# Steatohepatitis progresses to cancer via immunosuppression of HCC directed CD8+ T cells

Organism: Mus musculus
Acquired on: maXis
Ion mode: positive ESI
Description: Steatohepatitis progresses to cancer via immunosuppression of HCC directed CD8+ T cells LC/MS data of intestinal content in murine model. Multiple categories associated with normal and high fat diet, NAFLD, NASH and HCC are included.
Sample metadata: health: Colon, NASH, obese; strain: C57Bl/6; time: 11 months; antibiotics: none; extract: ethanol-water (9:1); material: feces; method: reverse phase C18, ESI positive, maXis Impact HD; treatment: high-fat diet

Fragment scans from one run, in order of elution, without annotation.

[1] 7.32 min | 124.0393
(123.0531, 11)
(123.0893, 13)
(123.9637, 4)
(124.0389, 100)
(124.0876, 33)

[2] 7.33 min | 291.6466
(105.1115, 44)
(112.9937, 48)
(121.0984, 44)
(154.9424, 82)
(162.9454, 84)
(165.0631, 48)
(165.1339, 55)
(167.0432, 100)
(192.0704, 53)
(203.1097, 45)
(228.9800, 61)
(239.1124, 53)
(244.9322, 45)
(261.1348, 50)
(262.1084, 56)
(263.1152, 65)
(272.1651, 53)
(288.8978, 45)

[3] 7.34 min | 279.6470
(104.1066, 64)
(109.0987, 64)
(111.0634, 50)
(117.0759, 76)
(118.9174, 48)
(154.9441, 100)
(157.0265, 60)
(164.9764, 60)
(167.0342, 52)
(187.0715, 60)
(210.9632, 62)
(218.1088, 57)
(218.9870, 48)
(221.1566, 55)
(240.0956, 48)
(245.1230, 74)
(269.8916, 74)
(278.0758, 62)

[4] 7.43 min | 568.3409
(81.0727, 12)
(104.1084, 59)
(115.0458, 13)
(121.0666, 23)
(146.9783, 20)
(175.1149, 16)
(184.0726, 100)
(185.0744, 17)
(277.1309, 17)
(313.2672, 21)
(395.6661, 11)
(406.7839, 11)
(507.2490, 27)
(508.2631, 25)
(551.3243, 14)
(566.3228, 63)
(566.7965, 14)
(568.3326, 99)

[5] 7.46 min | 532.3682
(148.0092, 5)
(184.0709, 4)
(199.0562, 6)
(201.0678, 29)
(213.1248, 4)
(226.1277, 5)
(243.0892, 4)
(260.1165, 13)
(261.0780, 3)
(308.0567, 3)
(319.1955, 4)
(339.2194, 4)
(487.3381, 3)
(506.2756, 3)
(529.3448, 7)
(530.3143, 6)
(530.3468, 3)
(532.3693, 100)

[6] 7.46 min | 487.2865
(114.0532, 4)
(126.0541, 4)
(133.0242, 5)
(137.0983, 5)
(163.1466, 4)
(168.0954, 5)
(185.0247, 4)
(257.0848, 4)
(304.2004, 5)
(369.0753, 5)
(392.3209, 4)
(441.2047, 4)
(445.1783, 4)
(453.5023, 6)
(469.3161, 5)
(484.8028, 5)
(485.3045, 4)
(487.2897, 100)

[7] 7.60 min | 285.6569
(97.1036, 21)
(154.9420, 37)
(167.0688, 23)
(174.9503, 21)
(178.0522, 22)
(181.9274, 23)
(184.0753, 76)
(198.9579, 22)
(240.0937, 21)
(256.1235, 19)
(258.0404, 29)
(261.0320, 19)
(268.2992, 100)
(276.8629, 31)
(277.0135, 19)
(277.1527, 34)
(279.9299, 23)
(281.3372, 25)

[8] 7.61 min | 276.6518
(112.0771, 38)
(135.9230, 54)
(149.0058, 29)
(153.1420, 40)
(161.0853, 46)
(170.9133, 48)
(188.0344, 35)
(191.1414, 35)
(237.1607, 29)
(238.2520, 58)
(238.9283, 44)
(239.9969, 58)
(240.1003, 100)
(249.0360, 38)
(267.7192, 25)
(275.0991, 48)
(275.1284, 42)

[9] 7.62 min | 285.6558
(85.1028, 15)
(134.9801, 16)
(138.9345, 14)
(143.0390, 17)
(153.1313, 19)
(167.0468, 14)
(181.0265, 17)
(184.0701, 27)
(190.9668, 16)
(223.0552, 18)
(228.9769, 20)
(240.0993, 17)
(242.7585, 23)
(255.8244, 18)
(264.2763, 15)
(268.3013, 100)
(269.3023, 25)
(277.1499, 17)

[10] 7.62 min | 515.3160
(85.0975, 3)
(86.0996, 7)
(104.1076, 49)
(146.9816, 13)
(162.9389, 4)
(184.0702, 5)
(212.0490, 4)
(228.9723, 4)
(268.1534, 3)
(313.2725, 14)
(459.2498, 100)
(460.2535, 18)
(476.2325, 5)
(478.3333, 6)
(496.3449, 5)
(512.3302, 3)
(512.8055, 3)
(515.3146, 69)

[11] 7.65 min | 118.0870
(116.9736, 12)
(117.9615, 10)
(118.0533, 14)
(118.0861, 100)

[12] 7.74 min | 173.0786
(86.0984, 6)
(126.1263, 5)
(131.9314, 14)
(136.1186, 6)
(149.9669, 3)
(165.0097, 7)
(173.0768, 100)

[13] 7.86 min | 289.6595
(135.1192, 70)
(149.0123, 100)
(159.0795, 51)
(162.0124, 50)
(171.0288, 44)
(188.9181, 38)
(190.0976, 47)
(208.7997, 42)
(209.1192, 85)
(216.9706, 41)
(220.9999, 44)
(222.1258, 42)
(233.0688, 44)
(234.1111, 39)
(236.9793, 41)
(240.0895, 53)
(268.1479, 50)
(269.1509, 58)

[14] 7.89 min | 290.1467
(81.0695, 12)
(83.0868, 16)
(130.9982, 11)
(155.1178, 15)
(161.0727, 12)
(167.0217, 17)
(168.9188, 12)
(171.0096, 16)
(181.0878, 19)
(198.9996, 13)
(201.0514, 13)
(203.0217, 12)
(209.1178, 16)
(227.0400, 16)
(241.1008, 18)
(256.0036, 17)
(288.2376, 16)
(290.1458, 100)

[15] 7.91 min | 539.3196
(131.0895, 6)
(135.0840, 5)
(161.1394, 5)
(184.0715, 7)
(185.1345, 7)
(217.1580, 6)
(228.9359, 6)
(259.1361, 5)
(287.2351, 8)
(288.2405, 7)
(339.2893, 7)
(364.3103, 6)
(379.2888, 9)
(405.0986, 5)
(470.3012, 8)
(485.2630, 9)
(537.3444, 14)
(539.3190, 100)

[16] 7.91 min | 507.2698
(124.9987, 4)
(149.1363, 5)
(176.9954, 11)
(184.0720, 21)
(195.0030, 25)
(269.0419, 4)
(313.2736, 18)
(314.2792, 4)
(337.2800, 6)
(343.2041, 4)
(353.2597, 6)
(424.2667, 5)
(433.2451, 6)
(445.2520, 5)
(463.2375, 4)
(504.3316, 8)
(505.3553, 7)
(507.2669, 100)

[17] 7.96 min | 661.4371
(145.0697, 4)
(155.0099, 5)
(172.0813, 4)
(184.0257, 5)
(191.0754, 4)
(211.9410, 4)
(229.1545, 100)
(230.1072, 6)
(230.1521, 10)
(231.1609, 4)
(247.0586, 4)
(312.1425, 4)
(338.2759, 4)
(339.2900, 18)
(389.1932, 6)
(515.7606, 4)
(582.6865, 4)
(661.4414, 39)

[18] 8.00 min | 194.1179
(79.0247, 8)
(79.0547, 11)
(87.0450, 8)
(95.0541, 11)
(135.0429, 9)
(138.0341, 13)
(159.0436, 9)
(161.0961, 6)
(169.9491, 6)
(194.1154, 100)

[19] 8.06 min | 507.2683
(86.0987, 18)
(104.1073, 83)
(109.1055, 8)
(124.9994, 24)
(184.0739, 100)
(185.0758, 8)
(195.0038, 14)
(209.1974, 6)
(240.0974, 8)
(269.0400, 7)
(313.2711, 20)
(327.2896, 8)
(339.2859, 37)
(377.2655, 6)
(489.2586, 9)
(490.3571, 8)
(505.3565, 9)
(507.2686, 68)

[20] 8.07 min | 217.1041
(74.9306, 5)
(84.0909, 10)
(100.0776, 7)
(131.0018, 8)
(147.0715, 7)
(175.1483, 13)
(176.0253, 6)
(185.1068, 18)
(189.0034, 13)
(190.2082, 11)
(197.0996, 12)
(217.1025, 100)

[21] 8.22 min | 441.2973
(79.0560, 7)
(107.0866, 18)
(151.0379, 8)
(159.0806, 8)
(165.0926, 8)
(177.1629, 8)
(189.1638, 11)
(207.1451, 7)
(239.1120, 10)
(280.2619, 8)
(289.2182, 12)
(360.3067, 9)
(379.2668, 6)
(426.3474, 8)
(431.3357, 7)
(438.7652, 8)
(439.2607, 15)
(441.2934, 100)

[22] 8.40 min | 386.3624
(84.0823, 8)
(85.1033, 8)
(121.0998, 8)
(130.1267, 11)
(157.1305, 8)
(193.1957, 7)
(223.0620, 15)
(227.1134, 12)
(282.2812, 19)
(285.1411, 8)
(300.2903, 50)
(339.1240, 9)
(345.6576, 9)
(346.1320, 8)
(359.6804, 11)
(368.3445, 11)
(376.6872, 8)
(386.3585, 100)

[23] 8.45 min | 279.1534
(79.0565, 8)
(85.1056, 8)
(111.1201, 11)
(123.1146, 13)
(131.0027, 49)
(135.1156, 9)
(149.0096, 15)
(165.0433, 21)
(167.0220, 21)
(191.0211, 17)
(198.0876, 12)
(220.1429, 11)
(221.0344, 9)
(246.9872, 9)
(249.1432, 14)
(253.0953, 9)
(277.1709, 12)
(279.1536, 100)

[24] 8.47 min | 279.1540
(95.0865, 9)
(119.0283, 13)
(130.0773, 16)
(130.9990, 16)
(139.0278, 7)
(149.0252, 15)
(161.1357, 9)
(165.0428, 9)
(172.9539, 7)
(176.0672, 8)
(188.1196, 9)
(232.0214, 9)
(254.9969, 8)
(267.1298, 10)
(269.0235, 8)
(271.1197, 14)
(277.1798, 7)
(279.1514, 100)

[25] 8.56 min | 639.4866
(81.0718, 3)
(109.1089, 3)
(118.0883, 3)
(313.2675, 5)
(321.2122, 15)
(322.2146, 5)
(339.2194, 70)
(340.2250, 19)
(341.2268, 5)
(356.2084, 4)
(357.2310, 72)
(358.2331, 21)
(366.3262, 3)
(375.1822, 3)
(375.2405, 35)
(376.2510, 9)
(503.4522, 4)
(639.4870, 100)

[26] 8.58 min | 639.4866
(101.0597, 3)
(121.0973, 3)
(189.1309, 3)
(313.2721, 15)
(321.2103, 16)
(322.2102, 3)
(322.2767, 3)
(339.2206, 100)
(340.1252, 3)
(340.2270, 13)
(345.2306, 6)
(357.2289, 70)
(358.2322, 12)
(375.2386, 22)
(376.2476, 7)
(485.2563, 3)
(637.4655, 3)
(639.4869, 76)

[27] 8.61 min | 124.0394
(123.0562, 13)
(123.0915, 4)
(124.0391, 100)
(124.0878, 30)

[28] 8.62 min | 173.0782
(130.0634, 14)
(132.0002, 17)
(168.9503, 9)
(173.0770, 100)

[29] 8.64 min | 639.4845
(118.0863, 7)
(152.0842, 7)
(313.2724, 17)
(321.2036, 26)
(339.2206, 75)
(340.2283, 21)
(341.2194, 11)
(357.2302, 100)
(358.2370, 16)
(375.2383, 57)
(443.9060, 8)
(466.2336, 7)
(487.0166, 7)
(487.3105, 8)
(636.4156, 11)
(636.5334, 7)
(637.4724, 7)
(639.4861, 71)

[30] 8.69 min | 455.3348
(115.0355, 5)
(123.1160, 2)
(155.1523, 4)
(175.0773, 3)
(177.1052, 3)
(192.8912, 3)
(232.1084, 3)
(272.1764, 3)
(295.1705, 3)
(337.2230, 3)
(359.3035, 4)
(399.3548, 3)
(410.0669, 3)
(452.3220, 3)
(452.7838, 3)
(453.2847, 11)
(453.3195, 4)
(455.3344, 100)

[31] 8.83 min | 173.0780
(112.1088, 9)
(130.0626, 9)
(131.0051, 15)
(133.9306, 5)
(145.9867, 13)
(151.9392, 11)
(167.9428, 6)
(173.0794, 100)

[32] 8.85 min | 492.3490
(97.1027, 8)
(141.0171, 8)
(149.1308, 12)
(155.0102, 14)
(165.1646, 8)
(166.0932, 9)
(209.0079, 9)
(320.3286, 55)
(321.3328, 14)
(338.3425, 11)
(347.2614, 9)
(351.3564, 8)
(373.1753, 8)
(386.1409, 8)
(431.3544, 8)
(472.3462, 9)
(490.3402, 11)
(492.3476, 100)

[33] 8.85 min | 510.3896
(89.1097, 13)
(104.1092, 31)
(117.0576, 11)
(124.9977, 23)
(142.0284, 14)
(149.1363, 15)
(155.0072, 14)
(155.0966, 15)
(171.1038, 11)
(184.0691, 26)
(256.1810, 13)
(327.2004, 12)
(341.3044, 100)
(342.3100, 11)
(414.7487, 12)
(508.2824, 12)
(508.3729, 94)
(510.3866, 88)

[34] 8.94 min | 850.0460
(199.0226, 9)
(242.9989, 8)
(246.9214, 10)
(247.9410, 9)
(387.6712, 8)
(388.6691, 9)
(406.2662, 9)
(451.9427, 9)
(505.9061, 9)
(507.5012, 10)
(569.3033, 9)
(622.6296, 8)
(665.8340, 8)
(796.3556, 9)
(806.8688, 9)
(808.0015, 100)
(809.0004, 23)
(850.0486, 46)

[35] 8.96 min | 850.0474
(120.0770, 8)
(269.9556, 5)
(319.8029, 7)
(339.9335, 6)
(431.9414, 6)
(511.2272, 5)
(538.3384, 6)
(543.9501, 6)
(675.9926, 5)
(676.9766, 5)
(696.0179, 5)
(711.3546, 5)
(725.4440, 6)
(778.6749, 6)
(807.9993, 100)
(808.9952, 13)
(833.9154, 7)
(850.0391, 32)

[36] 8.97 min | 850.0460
(184.0734, 8)
(213.9166, 5)
(224.9974, 4)
(248.9097, 8)
(251.1442, 5)
(489.1845, 7)
(538.4295, 5)
(543.9641, 7)
(576.2899, 6)
(664.2811, 5)
(675.9860, 7)
(704.0058, 6)
(722.3576, 6)
(808.0029, 100)
(808.9931, 16)
(846.0495, 5)
(848.2262, 9)
(850.0443, 39)

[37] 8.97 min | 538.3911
(86.0991, 18)
(104.1053, 22)
(149.1408, 18)
(184.0730, 100)
(184.1369, 18)
(194.0072, 25)
(195.0041, 29)
(267.0625, 17)
(269.1964, 17)
(326.2874, 24)
(451.4773, 27)
(520.3627, 18)
(526.0252, 18)
(535.3058, 52)
(535.4025, 26)
(536.2854, 33)
(536.4042, 48)
(538.3859, 89)

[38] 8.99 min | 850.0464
(141.0542, 7)
(229.9463, 6)
(230.8984, 6)
(246.9083, 7)
(277.2156, 9)
(383.9621, 7)
(420.1466, 6)
(468.9649, 7)
(543.9592, 7)
(667.3689, 6)
(675.8453, 8)
(675.9917, 10)
(807.9171, 9)
(808.0014, 100)
(808.9993, 30)
(845.4659, 8)
(848.5016, 8)
(850.0344, 35)

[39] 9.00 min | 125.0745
(84.9604, 100)
(100.8907, 70)
(102.9702, 39)
(114.0195, 64)
(116.9728, 43)

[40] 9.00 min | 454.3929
(85.0299, 55)
(111.0748, 5)
(115.0529, 6)
(193.1217, 5)
(245.1817, 9)
(254.1075, 5)
(293.1901, 8)
(300.2353, 6)
(301.2956, 6)
(307.2711, 6)
(351.6967, 5)
(387.0069, 5)
(389.2420, 6)
(403.2030, 6)
(411.2257, 5)
(415.2331, 5)
(445.6898, 5)
(454.3903, 100)

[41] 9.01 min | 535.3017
(176.9913, 17)
(184.0765, 19)
(195.0048, 45)
(211.0155, 9)
(235.9749, 8)
(259.2485, 8)
(341.2983, 16)
(344.3138, 8)
(368.1817, 8)
(443.2563, 21)
(496.3423, 8)
(499.3559, 8)
(515.3841, 8)
(517.2845, 15)
(532.3818, 12)
(533.3409, 8)
(533.3849, 11)
(535.3010, 100)

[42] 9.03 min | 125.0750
(84.9606, 40)
(85.0735, 34)
(99.0901, 36)
(111.9959, 48)
(116.9706, 39)
(117.0782, 60)
(120.9803, 43)
(125.0753, 100)

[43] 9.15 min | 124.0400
(123.0549, 21)
(124.0393, 100)
(124.0868, 60)

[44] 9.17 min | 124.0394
(123.0533, 12)
(123.0924, 14)
(123.1152, 3)
(124.0128, 6)
(124.0383, 100)
(124.0866, 56)

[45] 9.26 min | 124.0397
(81.0733, 9)
(124.0413, 100)

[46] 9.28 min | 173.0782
(113.9652, 5)
(117.0522, 9)
(125.9813, 12)
(130.0672, 10)
(133.9296, 6)
(150.0120, 6)
(154.0663, 6)
(161.0321, 18)
(167.9514, 8)
(173.0786, 100)

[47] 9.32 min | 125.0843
(84.9673, 100)
(85.9656, 94)

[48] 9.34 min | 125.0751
(83.0598, 100)
(117.0244, 89)

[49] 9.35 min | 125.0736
(83.0614, 100)
(84.9606, 66)
(96.0449, 47)

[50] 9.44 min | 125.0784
(81.0165, 74)
(81.0362, 62)
(84.9620, 62)
(106.0379, 100)
(115.9663, 74)

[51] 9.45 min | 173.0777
(81.0708, 8)
(119.0388, 8)
(131.9318, 5)
(137.0979, 4)
(141.0428, 8)
(149.9386, 7)
(173.0769, 100)

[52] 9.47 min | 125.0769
(80.0515, 34)
(84.9615, 100)
(108.0432, 38)
(115.9654, 50)
(120.9813, 58)
(123.0882, 58)

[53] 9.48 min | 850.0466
(267.1140, 4)
(311.2365, 4)
(317.9440, 4)
(328.2067, 5)
(328.9706, 4)
(389.0052, 4)
(397.1944, 4)
(425.2757, 5)
(451.9520, 4)
(510.4738, 4)
(591.8795, 5)
(675.9722, 12)
(757.0547, 5)
(792.6647, 4)
(807.9990, 100)
(809.0280, 9)
(837.5308, 4)
(850.0486, 25)

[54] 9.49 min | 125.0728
(80.0536, 80)
(84.9599, 68)
(115.9702, 100)

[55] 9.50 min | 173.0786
(88.0155, 5)
(113.0681, 6)
(115.0510, 6)
(130.0591, 11)
(131.9305, 4)
(132.8914, 5)
(149.0096, 6)
(149.9415, 5)
(167.9548, 6)
(169.9519, 6)
(173.0767, 100)

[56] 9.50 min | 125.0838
(116.9734, 30)
(125.0860, 100)

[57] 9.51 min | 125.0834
(80.0482, 11)
(102.9748, 24)
(125.0825, 100)

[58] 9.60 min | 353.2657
(151.1434, 8)
(158.9601, 8)
(167.0232, 9)
(182.0329, 7)
(196.1630, 6)
(200.8676, 11)
(201.0146, 7)
(205.0058, 7)
(263.2464, 7)
(266.8296, 8)
(277.1402, 8)
(311.1451, 7)
(320.9218, 13)
(332.2433, 7)
(333.1617, 8)
(341.1703, 7)
(351.1739, 7)
(353.2631, 100)

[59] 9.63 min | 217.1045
(85.1063, 15)
(131.0021, 9)
(149.1071, 14)
(151.9385, 14)
(175.9932, 5)
(184.1358, 14)
(198.0423, 12)
(217.1037, 100)

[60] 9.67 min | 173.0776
(131.9306, 6)
(132.0326, 9)
(132.1006, 7)
(133.9356, 9)
(140.0206, 9)
(151.9369, 8)
(173.0784, 100)

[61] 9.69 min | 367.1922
(91.0520, 11)
(131.0816, 6)
(133.0668, 9)
(133.0845, 7)
(141.1678, 7)
(193.1610, 11)
(229.0720, 6)
(249.0843, 6)
(256.0553, 6)
(267.2609, 7)
(303.1590, 8)
(304.7238, 12)
(318.1432, 6)
(331.3056, 8)
(337.2420, 9)
(349.2448, 15)
(361.0330, 10)
(367.1938, 100)

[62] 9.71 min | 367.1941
(93.0727, 10)
(98.0633, 9)
(112.0279, 11)
(193.0768, 11)
(211.0792, 13)
(224.0493, 12)
(227.0576, 16)
(231.1747, 16)
(268.8885, 9)
(292.1115, 9)
(293.2111, 9)
(307.2236, 16)
(323.1366, 9)
(329.2500, 12)
(347.2556, 14)
(365.1398, 13)
(365.2595, 14)
(367.1919, 100)

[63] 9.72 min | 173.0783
(130.0592, 11)
(131.9743, 6)
(148.9319, 6)
(149.9444, 13)
(151.9384, 4)
(173.0788, 100)

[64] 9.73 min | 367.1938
(115.0140, 13)
(124.1147, 10)
(131.0017, 18)
(203.0572, 7)
(229.0723, 6)
(246.2077, 7)
(255.0843, 7)
(259.1200, 6)
(306.2488, 7)
(314.2075, 12)
(324.1945, 8)
(326.0155, 9)
(339.2448, 8)
(347.2587, 8)
(354.1381, 14)
(365.1317, 22)
(365.2786, 6)
(367.1934, 100)

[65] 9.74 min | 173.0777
(130.0587, 5)
(131.0710, 8)
(131.9306, 8)
(151.9425, 12)
(173.0774, 100)

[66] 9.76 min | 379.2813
(119.0909, 12)
(131.0011, 9)
(174.9928, 14)
(190.0432, 10)
(193.1015, 13)
(196.0760, 11)
(251.2160, 12)
(283.0558, 13)
(291.1149, 5)
(294.1615, 10)
(295.1477, 15)
(343.1927, 37)
(354.2026, 8)
(361.2050, 19)
(377.2617, 44)
(379.2851, 100)

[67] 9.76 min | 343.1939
(85.1046, 10)
(86.0982, 8)
(109.0997, 11)
(124.9893, 7)
(136.0819, 11)
(171.0374, 11)
(171.1162, 8)
(186.0480, 8)
(202.0888, 10)
(215.0518, 8)
(249.0875, 8)
(287.1247, 8)
(329.7336, 8)
(337.7834, 9)
(341.1485, 8)
(341.1982, 9)
(341.2578, 13)
(343.1924, 100)

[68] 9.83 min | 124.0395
(113.9643, 6)
(124.0402, 100)

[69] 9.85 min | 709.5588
(349.2098, 4)
(349.2743, 5)
(350.2112, 4)
(350.2743, 2)
(351.2148, 2)
(353.2654, 35)
(354.2698, 8)
(376.2672, 3)
(379.2805, 100)
(380.2861, 16)
(381.2805, 3)

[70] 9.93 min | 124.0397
(116.9659, 8)
(124.0385, 100)

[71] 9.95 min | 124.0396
(123.0696, 7)
(124.0400, 49)
(124.0872, 100)

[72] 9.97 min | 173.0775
(124.9549, 6)
(125.9665, 8)
(130.0836, 12)
(144.1028, 11)
(173.0801, 100)

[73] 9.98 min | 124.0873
(83.0664, 7)
(124.0869, 100)

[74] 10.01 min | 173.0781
(110.9772, 8)
(125.9618, 4)
(130.0610, 11)
(173.0780, 100)
